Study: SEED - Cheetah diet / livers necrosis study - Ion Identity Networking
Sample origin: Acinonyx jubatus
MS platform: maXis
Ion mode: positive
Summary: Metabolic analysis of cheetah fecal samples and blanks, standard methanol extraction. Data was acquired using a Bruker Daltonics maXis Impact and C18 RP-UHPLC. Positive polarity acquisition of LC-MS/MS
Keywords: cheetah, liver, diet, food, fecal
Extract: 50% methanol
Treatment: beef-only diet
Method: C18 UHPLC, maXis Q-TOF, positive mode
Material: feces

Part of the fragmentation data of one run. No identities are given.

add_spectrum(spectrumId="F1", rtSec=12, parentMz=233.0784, m_z=[84.960, 102.970, 130.932, 140.917, 158.927, 170.928, 176.938, 186.921, 194.948, 214.918], int=[0.81, 0.08, 0.08, 0.52, 1.00, 0.06, 0.39, 0.07, 0.14, 0.06])

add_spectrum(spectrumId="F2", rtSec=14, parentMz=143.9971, m_z=[60.085, 72.080, 84.080, 84.960, 87.044, 112.022, 113.029, 114.035, 119.919, 126.037], int=[0.03, 0.06, 0.17, 0.31, 1.00, 0.13, 0.44, 0.06, 0.05, 0.13])

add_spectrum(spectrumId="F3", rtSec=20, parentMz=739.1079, m_z=[100.074, 101.059, 118.086, 119.088, 162.050, 622.029, 623.032], int=[0.09, 0.30, 1.00, 0.06, 0.03, 0.74, 0.15])

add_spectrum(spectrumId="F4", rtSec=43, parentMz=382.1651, m_z=[84.960, 138.022, 156.033, 174.044, 184.028, 185.032, 202.039, 203.041, 220.049, 283.097], int=[0.08, 0.05, 0.09, 0.08, 0.98, 0.06, 1.00, 0.08, 0.32, 0.17])

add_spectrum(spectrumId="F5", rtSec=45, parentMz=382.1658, m_z=[84.960, 140.078, 156.035, 184.028, 185.033, 202.039, 220.048, 232.141, 283.096, 331.214], int=[0.19, 0.05, 0.08, 0.69, 0.08, 1.00, 0.30, 0.06, 0.08, 0.05])

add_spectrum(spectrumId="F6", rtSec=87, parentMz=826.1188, m_z=[188.070, 189.076, 205.098, 206.101, 622.029, 623.031, 624.036], int=[0.31, 0.03, 0.15, 0.02, 1.00, 0.14, 0.02])

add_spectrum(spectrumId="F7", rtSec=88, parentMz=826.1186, m_z=[144.079, 188.072, 189.076, 205.098, 206.104, 249.059, 622.028, 623.027, 624.035], int=[0.02, 0.32, 0.07, 0.15, 0.02, 0.03, 1.00, 0.11, 0.03])

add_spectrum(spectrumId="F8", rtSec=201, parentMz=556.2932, m_z=[86.097, 116.070, 136.076, 173.091, 209.091, 213.123, 214.128, 227.103, 245.115, 326.165], int=[0.06, 0.06, 0.05, 0.04, 0.15, 1.00, 0.12, 0.17, 0.07, 0.08])

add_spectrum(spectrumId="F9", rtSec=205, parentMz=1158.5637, m_z=[214.119, 458.188, 557.258, 656.325, 899.410, 970.449, 971.450, 1083.532, 1084.534, 1158.564], int=[0.13, 0.11, 0.34, 0.30, 0.24, 0.34, 0.15, 0.25, 0.17, 1.00])

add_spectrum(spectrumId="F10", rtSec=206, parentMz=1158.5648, m_z=[428.214, 557.255, 602.312, 656.326, 899.408, 970.449, 971.452, 1083.530, 1084.529, 1158.565], int=[0.14, 0.34, 0.12, 0.26, 0.21, 0.29, 0.16, 0.26, 0.16, 1.00])

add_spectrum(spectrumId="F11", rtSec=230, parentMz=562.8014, m_z=[70.066, 137.059, 151.039, 172.072, 183.149, 214.119, 215.139, 216.141, 217.083, 259.104], int=[0.12, 0.04, 0.14, 0.07, 0.07, 0.07, 1.00, 0.11, 0.05, 0.05])

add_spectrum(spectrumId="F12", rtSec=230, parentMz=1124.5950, m_z=[215.140, 425.275, 584.232, 683.300, 684.304, 700.324, 701.327, 910.466, 911.466, 1124.598], int=[0.74, 0.47, 0.17, 0.63, 0.21, 1.00, 0.31, 0.39, 0.22, 0.93])

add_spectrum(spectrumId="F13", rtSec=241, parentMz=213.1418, m_z=[95.006, 111.038, 113.016, 127.033, 129.048, 131.026, 145.043, 177.082, 195.095, 213.145], int=[0.29, 0.66, 0.26, 0.23, 1.00, 0.17, 0.27, 0.11, 0.11, 0.15])

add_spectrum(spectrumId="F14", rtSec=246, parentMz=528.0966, m_z=[120.081, 255.066, 256.070, 274.040, 277.047, 278.050, 283.044, 293.013, 311.023, 329.032], int=[0.03, 0.17, 0.03, 0.27, 1.00, 0.08, 0.20, 0.04, 0.03, 0.04])

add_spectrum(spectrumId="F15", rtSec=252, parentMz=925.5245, m_z=[86.096, 307.060, 308.062, 372.207, 797.449, 908.499, 922.009, 923.012, 924.021, 925.527], int=[0.03, 0.18, 0.04, 0.04, 0.03, 0.04, 1.00, 0.25, 0.05, 0.39])

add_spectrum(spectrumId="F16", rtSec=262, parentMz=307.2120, m_z=[121.013, 122.013, 137.009, 138.009, 153.004, 154.003, 155.018, 156.998, 171.014, 243.101], int=[1.00, 0.17, 0.64, 0.13, 0.58, 0.08, 0.22, 0.11, 0.69, 0.09])

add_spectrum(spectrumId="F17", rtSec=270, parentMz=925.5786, m_z=[270.181, 355.236, 358.198, 454.301, 455.305, 471.278, 567.387, 568.392, 922.013, 923.018], int=[0.20, 0.44, 0.77, 1.00, 0.28, 0.21, 0.56, 0.32, 0.93, 0.36])

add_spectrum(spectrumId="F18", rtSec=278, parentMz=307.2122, m_z=[121.013, 122.014, 137.008, 138.009, 153.003, 155.019, 156.994, 164.072, 171.014, 172.015], int=[1.00, 0.13, 0.82, 0.15, 0.74, 0.24, 0.09, 0.13, 0.72, 0.13])

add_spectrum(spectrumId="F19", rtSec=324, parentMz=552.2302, m_z=[395.225, 396.230, 413.237, 414.242, 431.249, 493.194, 494.198, 511.205, 512.206, 529.214], int=[0.71, 0.21, 0.76, 0.21, 0.29, 1.00, 0.32, 0.89, 0.29, 0.49])

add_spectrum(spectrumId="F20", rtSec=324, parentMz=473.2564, m_z=[149.132, 163.108, 163.147, 189.164, 221.151, 247.170, 261.185, 275.198, 357.278, 358.283], int=[0.11, 0.07, 0.08, 0.10, 0.09, 0.08, 0.07, 0.11, 1.00, 0.46])

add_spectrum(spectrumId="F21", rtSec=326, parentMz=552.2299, m_z=[395.225, 413.237, 414.239, 431.247, 493.195, 494.197, 511.203, 512.207, 529.213, 530.217], int=[0.61, 1.00, 0.28, 0.31, 0.77, 0.25, 0.90, 0.22, 0.81, 0.26])

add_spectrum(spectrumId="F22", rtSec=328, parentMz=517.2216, m_z=[109.099, 142.939, 395.222, 397.257, 411.228, 413.239, 414.242, 431.252, 449.261, 477.253], int=[0.05, 1.00, 0.05, 0.05, 0.07, 0.11, 0.05, 0.11, 0.16, 0.06])

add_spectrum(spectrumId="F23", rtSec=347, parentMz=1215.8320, m_z=[435.249, 819.506, 820.508, 821.524, 822.527, 823.539, 824.542, 825.546, 826.548, 827.540], int=[0.04, 0.07, 0.05, 0.75, 0.41, 1.00, 0.49, 0.19, 0.04, 0.03])

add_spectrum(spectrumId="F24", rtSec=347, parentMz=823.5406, m_z=[429.238, 431.245, 435.249, 447.247, 449.256, 465.256, 467.272, 805.526, 821.525, 823.539], int=[0.20, 0.24, 0.26, 0.12, 0.13, 0.23, 0.10, 0.21, 1.00, 0.92])

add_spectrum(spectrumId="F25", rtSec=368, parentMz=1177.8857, m_z=[339.269, 357.279, 358.282, 359.286, 375.290, 376.293, 767.582, 785.593, 786.596, 787.600], int=[0.07, 1.00, 0.32, 0.04, 0.22, 0.06, 0.04, 0.17, 0.10, 0.03])

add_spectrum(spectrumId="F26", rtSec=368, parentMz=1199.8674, m_z=[413.267, 415.282, 416.286, 417.289, 433.293, 434.297, 807.574, 808.578, 809.582], int=[0.03, 1.00, 0.27, 0.04, 0.13, 0.03, 0.19, 0.10, 0.03])

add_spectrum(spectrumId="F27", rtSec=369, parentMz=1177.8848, m_z=[339.269, 357.279, 358.282, 359.286, 375.290, 376.293, 767.583, 785.592, 786.596], int=[0.06, 1.00, 0.25, 0.03, 0.17, 0.04, 0.02, 0.11, 0.06])

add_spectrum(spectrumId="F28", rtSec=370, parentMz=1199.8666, m_z=[413.267, 414.270, 415.282, 416.286, 417.288, 433.293, 434.296, 807.574, 808.576, 809.582], int=[0.39, 0.11, 1.00, 0.25, 0.04, 0.14, 0.03, 0.15, 0.09, 0.02])

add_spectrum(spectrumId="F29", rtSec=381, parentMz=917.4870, m_z=[917.489], int=[1.00])

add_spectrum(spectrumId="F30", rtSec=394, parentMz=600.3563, m_z=[559.331, 560.328, 577.339, 578.342, 579.348, 580.344, 595.353, 596.358, 597.355], int=[0.25, 0.08, 1.00, 0.38, 0.04, 0.03, 0.29, 0.10, 0.05])

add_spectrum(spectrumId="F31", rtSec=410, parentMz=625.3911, m_z=[393.969, 455.986, 475.994, 477.990, 540.007, 541.010, 558.018, 622.028, 623.031, 625.393], int=[0.04, 0.03, 0.02, 0.05, 0.11, 0.02, 0.04, 1.00, 0.25, 0.17])

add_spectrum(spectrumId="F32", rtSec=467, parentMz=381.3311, m_z=[111.038, 113.016, 129.048, 131.030, 145.044, 146.046, 347.290, 363.320, 365.301, 381.331], int=[0.17, 0.04, 0.28, 0.04, 0.16, 0.06, 0.05, 0.09, 0.08, 1.00])

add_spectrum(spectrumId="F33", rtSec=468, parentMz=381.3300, m_z=[111.037, 113.020, 127.034, 129.048, 145.043, 347.290, 363.318, 364.321, 365.297, 381.328], int=[0.22, 0.03, 0.09, 0.31, 0.17, 0.12, 0.14, 0.05, 0.04, 1.00])

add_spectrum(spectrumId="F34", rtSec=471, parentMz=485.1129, m_z=[223.065, 224.066, 225.045, 226.047, 227.041, 282.054, 283.050, 299.063, 301.057, 485.112], int=[0.06, 0.05, 0.06, 0.04, 0.03, 0.03, 0.04, 0.05, 0.06, 1.00])

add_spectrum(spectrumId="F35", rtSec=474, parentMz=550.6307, m_z=[223.063, 514.301, 548.357, 550.632], int=[0.06, 0.05, 0.07, 1.00])

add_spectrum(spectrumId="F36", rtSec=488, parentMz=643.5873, m_z=[121.013, 137.009, 153.002, 155.019, 171.015, 172.017, 373.294, 391.305, 392.311, 643.588], int=[0.45, 1.00, 0.58, 0.29, 0.60, 0.11, 0.11, 0.68, 0.25, 0.43])

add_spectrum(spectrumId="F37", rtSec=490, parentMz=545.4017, m_z=[181.055, 375.172, 431.237, 545.403], int=[0.04, 0.10, 0.04, 1.00])

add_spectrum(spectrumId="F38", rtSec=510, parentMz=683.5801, m_z=[121.015, 137.007, 153.004, 171.014, 353.284, 354.286, 391.305, 625.588, 643.587, 644.586], int=[0.15, 0.19, 0.10, 0.14, 1.00, 0.27, 0.35, 0.09, 0.44, 0.08])

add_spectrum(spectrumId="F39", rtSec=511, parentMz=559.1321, m_z=[223.064, 224.066, 225.058, 285.010, 287.008, 300.064, 301.060, 356.070, 357.070, 559.131], int=[0.06, 0.03, 0.06, 0.03, 0.03, 0.04, 0.07, 0.04, 0.10, 1.00])

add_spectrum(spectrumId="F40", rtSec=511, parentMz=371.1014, m_z=[73.048, 99.063, 149.045, 265.019, 266.999, 268.979, 281.052, 285.011, 286.008, 299.063], int=[0.42, 0.14, 0.19, 0.14, 0.69, 0.27, 0.20, 1.00, 0.28, 0.46])

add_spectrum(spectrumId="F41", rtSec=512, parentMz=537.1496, m_z=[73.047, 223.064, 225.043, 266.999, 285.009, 299.063, 355.070, 356.071, 357.067, 497.277], int=[0.19, 0.46, 0.39, 0.25, 0.69, 0.38, 1.00, 0.29, 0.25, 0.20])

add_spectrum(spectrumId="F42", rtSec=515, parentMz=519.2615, m_z=[307.104, 363.173, 364.176, 516.265, 516.391, 517.374, 519.261], int=[0.05, 0.10, 0.03, 0.03, 0.03, 0.04, 1.00])

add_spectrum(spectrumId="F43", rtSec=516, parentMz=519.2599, m_z=[133.082, 153.004, 251.043, 307.114, 363.168, 516.402, 517.377, 517.438, 519.261], int=[0.05, 0.10, 0.09, 0.06, 0.08, 0.06, 0.08, 0.07, 1.00])

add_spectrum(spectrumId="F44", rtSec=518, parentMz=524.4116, m_z=[147.085, 313.293, 331.301, 522.598], int=[0.05, 0.08, 0.10, 1.00])

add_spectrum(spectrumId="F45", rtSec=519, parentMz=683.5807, m_z=[121.013, 137.007, 153.003, 171.014, 353.285, 354.288, 391.307, 392.311, 643.589, 644.587], int=[0.26, 0.17, 0.22, 0.23, 1.00, 0.25, 0.39, 0.11, 0.40, 0.15])

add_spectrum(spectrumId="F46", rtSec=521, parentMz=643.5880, m_z=[121.013, 122.016, 137.009, 153.003, 155.019, 171.015, 172.013, 391.307, 392.309, 643.590], int=[0.79, 0.19, 0.61, 0.83, 0.45, 0.79, 0.21, 1.00, 0.40, 0.59])

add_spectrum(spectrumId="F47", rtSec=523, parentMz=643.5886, m_z=[121.013, 137.008, 138.008, 153.003, 155.018, 171.013, 373.293, 391.307, 392.306, 643.588], int=[0.67, 0.81, 0.13, 0.74, 0.14, 0.65, 0.17, 1.00, 0.35, 0.57])

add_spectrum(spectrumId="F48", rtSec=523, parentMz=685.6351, m_z=[121.013, 137.009, 153.003, 171.013, 353.285, 354.287, 391.306, 392.310, 643.585, 644.587], int=[0.36, 0.31, 0.29, 0.30, 1.00, 0.19, 0.66, 0.26, 0.68, 0.27])

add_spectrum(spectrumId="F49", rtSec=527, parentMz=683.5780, m_z=[121.014, 137.008, 153.002, 171.014, 353.283, 354.290, 373.299, 391.306, 643.587, 644.595], int=[0.28, 0.17, 0.24, 0.25, 1.00, 0.20, 0.14, 0.40, 0.28, 0.14])

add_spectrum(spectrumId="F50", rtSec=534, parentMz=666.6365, m_z=[121.013, 137.009, 153.006, 155.018, 171.014, 311.294, 312.296, 391.303, 643.588, 666.646], int=[0.20, 0.22, 0.14, 0.13, 0.20, 1.00, 0.20, 0.22, 0.13, 0.16])

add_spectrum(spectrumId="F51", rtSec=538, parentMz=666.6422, m_z=[121.012, 137.008, 171.014, 283.266, 309.278, 311.294, 312.297, 391.303, 643.595, 666.637], int=[0.14, 0.21, 0.17, 0.14, 0.21, 1.00, 0.24, 0.16, 0.18, 0.29])

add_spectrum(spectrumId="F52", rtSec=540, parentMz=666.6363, m_z=[121.012, 137.009, 153.004, 171.014, 283.265, 309.280, 311.295, 312.298, 391.304, 666.644], int=[0.13, 0.14, 0.20, 0.15, 0.11, 0.15, 1.00, 0.27, 0.27, 0.17])

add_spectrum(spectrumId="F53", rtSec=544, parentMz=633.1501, m_z=[223.064, 225.056, 287.010, 299.064, 301.059, 355.070, 356.071, 357.067, 373.100, 633.150], int=[0.04, 0.03, 0.03, 0.03, 0.03, 0.05, 0.05, 0.11, 0.03, 1.00])

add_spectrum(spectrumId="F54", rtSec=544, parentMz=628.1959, m_z=[223.063, 225.043, 266.998, 281.050, 285.010, 299.062, 355.070, 356.070, 357.067, 359.029], int=[0.45, 0.18, 0.17, 0.17, 0.31, 0.32, 1.00, 0.32, 0.19, 0.18])

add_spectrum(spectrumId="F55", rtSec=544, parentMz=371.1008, m_z=[73.047, 113.079, 266.999, 268.980, 281.049, 285.010, 286.011, 287.010, 299.061, 368.424], int=[0.20, 0.16, 0.60, 0.38, 0.24, 1.00, 0.15, 0.18, 0.41, 0.27])

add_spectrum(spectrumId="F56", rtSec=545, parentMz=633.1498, m_z=[223.065, 283.263, 287.004, 299.062, 300.064, 301.059, 355.070, 356.071, 357.067, 633.150], int=[0.05, 0.03, 0.03, 0.03, 0.03, 0.04, 0.05, 0.05, 0.11, 1.00])

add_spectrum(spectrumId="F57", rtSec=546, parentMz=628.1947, m_z=[149.045, 153.003, 223.065, 281.052, 285.011, 299.062, 355.071, 356.071, 357.068, 371.102], int=[0.14, 0.18, 0.43, 0.21, 0.23, 0.38, 1.00, 0.30, 0.27, 0.18])

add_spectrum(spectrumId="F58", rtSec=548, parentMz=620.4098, m_z=[331.957, 393.970, 413.978, 415.971, 455.986, 475.994, 477.990, 540.005, 541.012, 558.017], int=[0.10, 0.18, 0.11, 0.11, 0.18, 0.21, 0.35, 1.00, 0.14, 0.33])

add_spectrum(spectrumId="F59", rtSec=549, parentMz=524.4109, m_z=[229.003, 267.002, 283.269, 295.279, 331.300, 522.597], int=[0.04, 0.04, 0.06, 0.03, 0.08, 1.00])

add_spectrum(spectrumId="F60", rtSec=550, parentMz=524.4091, m_z=[195.066, 205.018, 269.002, 283.268, 310.303, 522.598], int=[0.10, 0.04, 0.04, 0.05, 0.05, 1.00])

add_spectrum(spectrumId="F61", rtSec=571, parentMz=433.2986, m_z=[164.986, 179.001, 180.980, 194.996, 196.974, 197.011, 210.991, 213.007, 214.986, 229.001], int=[0.61, 1.00, 0.67, 0.73, 0.33, 0.59, 0.33, 0.57, 0.35, 0.69])

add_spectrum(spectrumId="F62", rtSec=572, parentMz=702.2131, m_z=[223.064, 281.052, 285.008, 299.062, 341.016, 355.070, 356.069, 359.029, 371.100, 429.091], int=[0.44, 0.21, 0.21, 0.41, 0.21, 1.00, 0.32, 0.41, 0.33, 0.27])

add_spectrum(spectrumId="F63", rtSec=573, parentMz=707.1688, m_z=[223.064, 299.065, 301.062, 355.070, 356.070, 357.068, 358.069, 361.026, 373.098, 707.169], int=[0.05, 0.03, 0.03, 0.06, 0.06, 0.08, 0.02, 0.03, 0.03, 1.00])

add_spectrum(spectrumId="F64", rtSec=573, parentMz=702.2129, m_z=[223.064, 281.051, 285.010, 299.062, 355.070, 356.071, 357.067, 359.029, 371.100, 429.089], int=[0.42, 0.18, 0.26, 0.35, 1.00, 0.32, 0.21, 0.36, 0.23, 0.24])

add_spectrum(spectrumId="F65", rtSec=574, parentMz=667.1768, m_z=[149.044, 167.055, 225.042, 239.095, 311.295, 341.019, 355.070, 359.028, 361.026, 429.087], int=[0.27, 0.22, 0.33, 0.20, 0.26, 0.52, 0.36, 1.00, 0.18, 0.29])

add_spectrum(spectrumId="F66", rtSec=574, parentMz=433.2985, m_z=[164.986, 179.001, 180.982, 194.996, 197.013, 198.991, 213.007, 214.987, 229.001, 433.298], int=[0.46, 1.00, 0.53, 0.79, 0.57, 0.31, 0.69, 0.38, 0.68, 0.35])

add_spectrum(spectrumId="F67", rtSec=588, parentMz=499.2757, m_z=[121.013, 137.007, 153.006, 155.001, 171.013, 184.890, 333.170, 497.283, 497.389, 499.274], int=[0.06, 0.10, 0.06, 0.05, 0.09, 0.06, 0.04, 0.05, 0.06, 1.00])

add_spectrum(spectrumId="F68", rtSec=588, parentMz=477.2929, m_z=[91.056, 121.014, 147.117, 153.003, 171.013, 253.042, 254.045, 309.104, 310.107, 365.165], int=[0.08, 0.08, 0.19, 0.09, 0.09, 1.00, 0.21, 0.63, 0.26, 0.33])

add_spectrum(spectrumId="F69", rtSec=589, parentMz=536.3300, m_z=[253.042, 281.293, 282.279, 283.280, 299.308, 309.106, 310.111, 365.169, 366.175, 499.279], int=[0.56, 0.08, 0.80, 0.11, 0.13, 0.83, 0.10, 1.00, 0.23, 0.35])

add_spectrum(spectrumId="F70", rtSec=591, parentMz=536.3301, m_z=[253.043, 282.281, 283.282, 299.307, 300.310, 309.105, 363.786, 365.165, 366.173, 499.277], int=[0.29, 1.00, 0.22, 0.22, 0.09, 0.48, 0.14, 0.40, 0.17, 0.17])

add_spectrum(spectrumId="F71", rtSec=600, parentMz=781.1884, m_z=[223.065, 281.050, 285.009, 299.061, 301.060, 355.070, 356.070, 357.068, 373.097, 781.189], int=[0.06, 0.05, 0.05, 0.07, 0.05, 0.13, 0.07, 0.14, 0.05, 1.00])

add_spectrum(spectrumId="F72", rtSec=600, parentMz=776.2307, m_z=[223.063, 281.050, 285.010, 299.062, 355.070, 356.070, 357.069, 359.030, 371.101, 429.089], int=[0.33, 0.18, 0.19, 0.40, 1.00, 0.31, 0.20, 0.29, 0.32, 0.23])

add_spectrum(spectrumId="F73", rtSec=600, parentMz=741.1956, m_z=[149.045, 167.056, 225.044, 239.095, 281.051, 299.062, 300.063, 341.018, 359.027, 415.036], int=[0.34, 0.24, 0.26, 0.25, 0.53, 1.00, 0.24, 0.30, 0.45, 0.36])

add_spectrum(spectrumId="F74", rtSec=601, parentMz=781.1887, m_z=[223.064, 299.063, 301.062, 355.069, 356.071, 357.067, 358.068, 371.102, 372.103, 781.188], int=[0.06, 0.07, 0.05, 0.12, 0.10, 0.12, 0.04, 0.05, 0.04, 1.00])

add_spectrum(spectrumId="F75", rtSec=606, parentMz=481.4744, m_z=[198.186, 225.235, 226.217, 227.221, 243.245, 281.296, 282.282, 283.281, 299.310, 310.310], int=[0.19, 0.16, 1.00, 0.13, 0.16, 0.12, 1.00, 0.20, 0.15, 0.26])

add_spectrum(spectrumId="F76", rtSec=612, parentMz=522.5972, m_z=[190.903, 522.598], int=[0.11, 1.00])

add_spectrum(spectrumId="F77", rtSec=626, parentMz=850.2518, m_z=[223.065, 299.066, 341.016, 355.070, 356.069, 357.067, 359.033, 371.101, 373.091, 429.088], int=[0.19, 0.22, 0.15, 1.00, 0.37, 0.15, 0.15, 0.44, 0.12, 0.17])

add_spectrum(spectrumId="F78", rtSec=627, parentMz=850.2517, m_z=[223.063, 281.051, 299.062, 355.070, 356.071, 357.069, 359.028, 371.100, 372.103, 429.089], int=[0.19, 0.15, 0.26, 1.00, 0.32, 0.17, 0.29, 0.38, 0.16, 0.22])

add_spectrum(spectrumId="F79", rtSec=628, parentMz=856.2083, m_z=[223.064, 355.071, 356.071, 357.068, 358.069, 359.029, 371.103, 373.100, 431.089, 856.207], int=[0.09, 0.26, 0.24, 0.30, 0.14, 0.08, 0.08, 0.11, 0.08, 1.00])

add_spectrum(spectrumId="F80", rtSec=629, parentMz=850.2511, m_z=[223.063, 285.010, 299.062, 341.018, 355.070, 356.070, 357.069, 359.029, 371.101, 429.089], int=[0.22, 0.15, 0.29, 0.14, 1.00, 0.30, 0.19, 0.26, 0.33, 0.23])

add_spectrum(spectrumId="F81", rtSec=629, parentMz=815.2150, m_z=[149.045, 221.084, 225.045, 239.095, 281.051, 299.062, 355.070, 356.070, 357.068, 359.029], int=[0.19, 0.23, 0.17, 0.33, 0.21, 0.43, 1.00, 0.35, 0.16, 0.28])

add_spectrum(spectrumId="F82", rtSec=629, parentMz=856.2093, m_z=[223.064, 299.063, 355.070, 356.070, 357.069, 358.065, 371.101, 373.098, 431.088, 856.208], int=[0.11, 0.15, 0.28, 0.30, 0.50, 0.18, 0.12, 0.13, 0.17, 1.00])

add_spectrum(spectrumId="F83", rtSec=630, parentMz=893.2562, m_z=[221.084, 223.064, 285.014, 299.065, 341.015, 355.070, 356.069, 359.029, 371.101, 429.088], int=[0.13, 0.13, 0.13, 0.23, 0.15, 1.00, 0.21, 0.27, 0.19, 0.22])

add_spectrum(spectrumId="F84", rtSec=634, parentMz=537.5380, m_z=[281.295, 282.280, 283.283, 299.309, 318.791, 371.166, 381.803, 408.784, 453.786, 471.799], int=[0.13, 1.00, 0.18, 0.14, 0.10, 0.07, 0.10, 0.06, 0.09, 0.06])

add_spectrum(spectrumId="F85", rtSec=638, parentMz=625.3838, m_z=[393.972, 413.979, 455.985, 475.994, 477.990, 540.006, 541.010, 558.020, 622.029, 623.032], int=[0.03, 0.02, 0.03, 0.02, 0.05, 0.13, 0.02, 0.04, 1.00, 0.25])

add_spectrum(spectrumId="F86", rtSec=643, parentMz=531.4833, m_z=[336.800, 361.795, 363.169, 363.786, 406.798, 408.798, 426.808, 529.359, 529.404, 531.487], int=[0.03, 0.03, 0.02, 0.04, 0.02, 0.03, 0.03, 0.03, 0.04, 1.00])

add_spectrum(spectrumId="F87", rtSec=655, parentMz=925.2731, m_z=[223.064, 299.064, 355.070, 356.070, 357.069, 359.028, 371.102, 429.089, 445.120, 922.010], int=[0.19, 0.26, 1.00, 0.32, 0.28, 0.31, 0.50, 0.33, 0.17, 0.40])

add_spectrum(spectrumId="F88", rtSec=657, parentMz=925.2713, m_z=[223.063, 299.062, 355.070, 356.070, 357.068, 359.029, 371.101, 372.103, 429.089, 445.119], int=[0.20, 0.27, 1.00, 0.31, 0.23, 0.29, 0.47, 0.18, 0.38, 0.16])

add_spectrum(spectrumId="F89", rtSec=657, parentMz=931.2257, m_z=[355.070, 356.073, 357.070, 358.068, 361.026, 372.103, 373.098, 432.091, 929.224, 931.227], int=[0.42, 0.47, 0.78, 0.24, 0.22, 0.25, 0.28, 0.23, 1.00, 0.71])

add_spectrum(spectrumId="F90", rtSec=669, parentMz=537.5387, m_z=[282.280, 283.283, 299.305, 300.311, 318.795, 363.788, 381.801, 408.792, 426.797, 453.784], int=[1.00, 0.10, 0.15, 0.08, 0.12, 0.14, 0.13, 0.17, 0.08, 0.11])

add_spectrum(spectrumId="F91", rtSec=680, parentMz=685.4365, m_z=[685.435], int=[1.00])

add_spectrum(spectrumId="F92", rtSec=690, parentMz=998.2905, m_z=[281.055, 299.061, 355.070, 356.073, 357.069, 359.029, 371.102, 372.101, 429.091, 445.119], int=[0.18, 0.30, 1.00, 0.35, 0.23, 0.37, 0.81, 0.20, 0.50, 0.21])

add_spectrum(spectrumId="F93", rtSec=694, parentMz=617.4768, m_z=[393.967, 455.992, 475.992, 477.996, 540.012, 558.029, 559.518, 560.519, 561.522, 615.586], int=[0.03, 0.03, 0.02, 0.04, 0.11, 0.03, 1.00, 0.37, 0.05, 0.06])

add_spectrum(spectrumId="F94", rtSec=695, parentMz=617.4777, m_z=[413.977, 475.992, 477.991, 540.007, 558.028, 559.517, 560.521, 561.522, 615.579], int=[0.02, 0.04, 0.05, 0.09, 0.03, 1.00, 0.36, 0.06, 0.04])

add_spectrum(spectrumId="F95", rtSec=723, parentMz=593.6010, m_z=[226.953, 309.328, 310.313, 311.317, 312.315, 327.337, 328.340, 590.426, 591.413, 593.600], int=[0.03, 0.22, 1.00, 0.23, 0.04, 0.27, 0.04, 0.03, 0.03, 0.09])

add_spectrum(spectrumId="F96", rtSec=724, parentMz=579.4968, m_z=[80.948, 577.406, 579.497], int=[0.05, 0.05, 1.00])
